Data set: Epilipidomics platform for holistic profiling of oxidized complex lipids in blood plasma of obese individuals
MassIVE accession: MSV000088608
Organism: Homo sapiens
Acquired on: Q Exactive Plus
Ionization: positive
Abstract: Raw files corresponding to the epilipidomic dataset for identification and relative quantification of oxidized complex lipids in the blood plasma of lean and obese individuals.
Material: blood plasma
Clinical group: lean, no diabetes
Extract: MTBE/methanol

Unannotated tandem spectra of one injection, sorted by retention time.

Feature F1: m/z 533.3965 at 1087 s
**top** 57.0707	107.9920	244.9999	371.8299

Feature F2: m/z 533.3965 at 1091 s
**top** 217.9132	274.3437	423.8841

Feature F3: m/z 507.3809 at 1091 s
**top** 59.9740	126.8798	127.9796	146.0001	155.1828	319.8864	416.8831

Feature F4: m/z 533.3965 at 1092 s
**top** 57.0706
**high** 75.8875	148.8608	430.0399

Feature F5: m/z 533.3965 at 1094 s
**top** 57.0708	317.1710
**high** 66.9173	120.1597

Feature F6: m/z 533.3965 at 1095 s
**top** 95.0859	374.3054	433.1532

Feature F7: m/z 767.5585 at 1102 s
**top** 184.0733
**mid** 86.0972	124.9999	185.0766
**low** 87.1007	118.8614	318.1158	336.8088	366.2006	701.6442	732.8475

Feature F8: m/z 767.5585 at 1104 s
**top** 184.0732
**mid** 86.0968	124.9998	185.0764
**low** 60.0816	115.9222	275.8273	686.5843	700.8818	716.6807

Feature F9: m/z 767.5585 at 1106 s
**top** 184.0731
**high** 86.0970
**mid** 125.0004	185.0764
**low** 60.0816	87.1004	95.0804	95.0860	104.1069

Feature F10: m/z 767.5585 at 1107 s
**top** 184.0731
**high** 86.0970
**mid** 124.9996	185.0767
**low** 60.0816	104.1076	150.0936	355.1873	432.0662

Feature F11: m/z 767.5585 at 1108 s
**top** 184.0731
**high** 86.0971
**mid** 60.0816	124.9991	185.0760
**low** 55.0550	79.0394	254.9259	687.0977

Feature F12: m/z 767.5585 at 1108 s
**top** 184.0731
**mid** 86.0970	124.9996
**low** 71.0735	71.0861	91.9797	185.0753	208.0289	384.4009	490.1425

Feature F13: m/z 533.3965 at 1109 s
**top** 73.0295	223.2372	305.1348	425.2442	433.1505
**high** 163.1234

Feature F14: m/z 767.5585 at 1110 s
**top** 184.0730
**mid** 86.0971	124.9997	185.0765
**low** 60.0818	73.0893	87.1001	89.0087	123.1160	214.8596	318.3379	500.8477	501.2948

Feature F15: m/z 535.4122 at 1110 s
**top** 83.0862	94.0087	252.0211	433.8765

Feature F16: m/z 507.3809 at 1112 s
**top** 71.4165
**mid** 97.7016	97.7079
**low** 71.5309	85.8162	107.6541	133.0339	174.2823	399.6983	431.3227

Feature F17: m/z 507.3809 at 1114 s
**top** 71.4174
**mid** 97.7082
**low** 58.6126	84.9128	86.0611

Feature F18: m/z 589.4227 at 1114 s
**top** 81.0704	84.0800	226.0320	248.2892	250.8660	357.1236	382.3828	393.7896	572.6627
**high** 59.0522

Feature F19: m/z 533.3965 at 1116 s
**top** 170.8104	250.8402	296.1591	351.1273	516.7808

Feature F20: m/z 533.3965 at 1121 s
**top** 71.9210	151.9279	172.7886	202.1600	272.1188	446.2794	481.6666

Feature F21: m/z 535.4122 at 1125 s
**top** 57.0705	81.0705	134.9539	400.2598	480.7711

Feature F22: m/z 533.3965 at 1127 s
**top** 74.0678	90.0384	110.0959	136.0438	140.8996	222.0940	296.3666

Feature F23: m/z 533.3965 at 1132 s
**top** 53.0216	105.9342	220.8524	234.8226
**high** 102.1096

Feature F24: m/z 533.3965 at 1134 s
**top** 71.4242
**mid** 97.7043
**low** 56.6386	58.3097	60.5273	71.0864	106.6574	139.4453	192.4461	244.3866	252.1017	410.5776

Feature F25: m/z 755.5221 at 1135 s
**top** 184.0731
**high** 86.0970
**mid** 124.9998	185.0767	186.0775
**low** 60.0816	87.1001

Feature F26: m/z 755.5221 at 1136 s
**top** 184.0731
**high** 86.0970
**mid** 124.9999	185.0767	186.0776
**low** 60.0816	87.1002

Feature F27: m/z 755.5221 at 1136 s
**top** 184.0731
**high** 86.0969
**mid** 124.9998	185.0766	186.0775
**low** 60.0816	87.1002

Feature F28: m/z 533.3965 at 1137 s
**top** 188.9715	306.9423	499.7884
**high** 51.9022

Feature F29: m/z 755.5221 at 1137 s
**top** 184.0731
**mid** 86.0969	124.9998	185.0766	186.0775
**low** 60.0816	87.1002

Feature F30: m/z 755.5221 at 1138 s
**top** 184.0731
**high** 86.0969
**mid** 124.9998	185.0766	186.0775
**low** 60.0816	87.1002

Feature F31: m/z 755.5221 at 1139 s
**top** 184.0732
**high** 86.0970
**mid** 124.9999	185.0766	186.0776
**low** 60.0816	87.1002

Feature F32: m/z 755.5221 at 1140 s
**top** 184.0731
**mid** 86.0970	124.9998	185.0766	186.0776
**low** 60.0816	87.1002

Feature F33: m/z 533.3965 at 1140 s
**top** 89.0608	180.0719	248.1293	284.9899	409.8377	433.1502	459.2397	468.4213
**high** 76.9518

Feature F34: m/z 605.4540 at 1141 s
**top** 71.3040
**mid** 97.7022	97.7091
**low** 67.0951	68.4011	84.4716	86.3286	87.6049	90.4448	96.1947

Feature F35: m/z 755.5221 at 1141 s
**top** 184.0731
**mid** 86.0970	124.9998	185.0767	186.0776
**low** 60.0816	87.1002

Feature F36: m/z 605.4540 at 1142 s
**top** 71.3044
**mid** 71.3000	97.7036
**low** 52.1958	59.2640	70.8693	76.4099	77.1539	112.1962	157.1796	174.6252	220.2934	345.3944	577.1993

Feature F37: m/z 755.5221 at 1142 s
**top** 184.0731
**mid** 86.0970	124.9998	185.0767	186.0775
**low** 60.0816	87.1002

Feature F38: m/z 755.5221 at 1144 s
**top** 184.0731
**mid** 86.0969	124.9998	185.0766
**low** 60.0816	87.1002	186.0776

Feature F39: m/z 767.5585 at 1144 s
**top** 184.0731
**mid** 86.0969	124.9998	185.0767
**low** 60.0816	87.1002	104.1073

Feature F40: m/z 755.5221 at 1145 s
**top** 184.0731
**mid** 86.0969	124.9998	185.0767	186.0775
**low** 60.0816	87.1001	104.1072

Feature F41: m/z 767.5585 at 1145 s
**top** 184.0731
**high** 86.0969
**mid** 124.9998	185.0767
**low** 60.0816	104.1073

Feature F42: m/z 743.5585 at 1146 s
**top** 184.0731
**high** 86.0970
**mid** 124.9999
**low** 60.0817	227.9074

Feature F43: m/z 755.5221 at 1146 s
**top** 184.0731
**high** 86.0970
**mid** 124.9998	185.0767	186.0776
**low** 60.0816	87.1002	104.1074

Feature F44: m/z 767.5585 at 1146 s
**top** 184.0731
**high** 86.0969
**mid** 124.9998	185.0766
**low** 60.0815

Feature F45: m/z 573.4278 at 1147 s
**top** 71.0864	95.0860	283.2643
**high** 57.0707	81.0704	133.0863

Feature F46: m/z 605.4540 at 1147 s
**top** 71.3055
**mid** 97.7063
**low** 53.4278	58.6059	140.0862	222.8186	306.7163

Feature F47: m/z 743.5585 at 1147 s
**top** 184.0731
**mid** 86.0969	125.0001
**low** 60.0815

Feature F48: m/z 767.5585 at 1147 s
**top** 184.0731
**mid** 86.0969	124.9998	185.0767
**low** 60.0816

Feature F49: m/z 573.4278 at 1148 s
**top** 71.0861	81.0706	85.1016	95.0857	155.1425
**high** 57.0706	67.0551	98.0819	180.8456	384.3156	543.2555

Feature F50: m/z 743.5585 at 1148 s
**top** 184.0731
**mid** 86.0970	124.9999
**low** 60.0816

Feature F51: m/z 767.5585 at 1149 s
**top** 184.0731
**high** 86.0969
**mid** 124.9998	185.0767
**low** 60.0816	87.1003

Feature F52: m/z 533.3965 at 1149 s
**top** 226.9489	371.8022	486.2966

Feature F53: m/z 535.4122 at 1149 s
**top** 95.0857	167.0672
**high** 74.9867	75.0335

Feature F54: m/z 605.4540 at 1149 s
**top** 71.3066
**mid** 71.3023	97.7040
**low** 57.0707	65.2607	72.4312	76.6879	77.3949	89.3306	94.6636	96.5033	134.9938	144.2724	352.5586	450.8890

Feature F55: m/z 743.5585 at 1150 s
**top** 184.0731
**mid** 86.0969	125.0000
**low** 60.0816

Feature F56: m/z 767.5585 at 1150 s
**top** 184.0731
**high** 86.0970
**mid** 124.9998	185.0767
**low** 60.0815

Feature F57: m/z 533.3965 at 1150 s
**top** 256.0444	270.2082	430.9987
**high** 51.9380

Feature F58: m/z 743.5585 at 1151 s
**top** 184.0731
**high** 86.0969
**mid** 124.9997
**low** 60.0815

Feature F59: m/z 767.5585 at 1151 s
**top** 184.0731
**high** 86.0970
**mid** 124.9998	185.0766
**low** 60.0816	104.1073

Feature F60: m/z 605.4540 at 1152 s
**top** 56.0770	73.0289	95.0856	151.1314	161.8957	166.9489	439.7459
**high** 161.9283

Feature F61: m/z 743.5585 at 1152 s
**top** 184.0731
**mid** 86.0969	124.9999
**low** 60.0816

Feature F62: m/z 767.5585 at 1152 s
**top** 184.0731
**high** 86.0970
**mid** 124.9999	185.0766
**low** 60.0816

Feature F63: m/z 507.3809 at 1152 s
**top** 71.4332
**mid** 97.7024	97.7081	139.0365
**low** 56.4419	64.4784	87.8893	171.6192	232.4358	269.3806	361.3141

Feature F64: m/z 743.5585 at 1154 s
**top** 184.0731
**mid** 86.0969	124.9998
**low** 60.0816

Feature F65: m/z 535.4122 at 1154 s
**top** 73.0288	81.0707	167.0671	315.8403	357.0415

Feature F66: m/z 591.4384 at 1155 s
**top** 71.3342
**mid** 71.3299	97.7080
**low** 61.5975	62.7828	78.5946	97.3285	97.7023	103.8894	109.9466	185.5143	247.7133

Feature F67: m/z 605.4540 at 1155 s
**top** 71.3182
**mid** 97.7018	97.7083
**low** 65.9444	67.4412	78.7917	85.6809	88.1646	247.7071	392.2561	403.4995	526.9647

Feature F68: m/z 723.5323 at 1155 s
**top** 60.0564
**mid** 60.0817	439.2021	495.2639
**low** 57.0706	327.0773	383.1396	551.3246

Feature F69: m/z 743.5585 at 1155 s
**top** 184.0731
**mid** 86.0970	124.9997
**low** 60.0816	185.0768

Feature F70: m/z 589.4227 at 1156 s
**top** 69.0711	238.0281	384.3890	547.4274

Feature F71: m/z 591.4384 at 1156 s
**top** 158.0551	165.8950	165.9164	239.8673
**high** 70.9622

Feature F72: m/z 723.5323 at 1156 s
**top** 60.0564
**mid** 439.2022	495.2653
**low** 57.0707	60.0816	327.0768	383.1396

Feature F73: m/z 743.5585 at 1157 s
**top** 184.0731
**mid** 86.0970	124.9999	185.0768
**low** 60.0816

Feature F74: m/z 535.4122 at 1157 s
**top** 220.9875	244.0426	377.4520	385.1848	434.6719	453.7888	468.1743
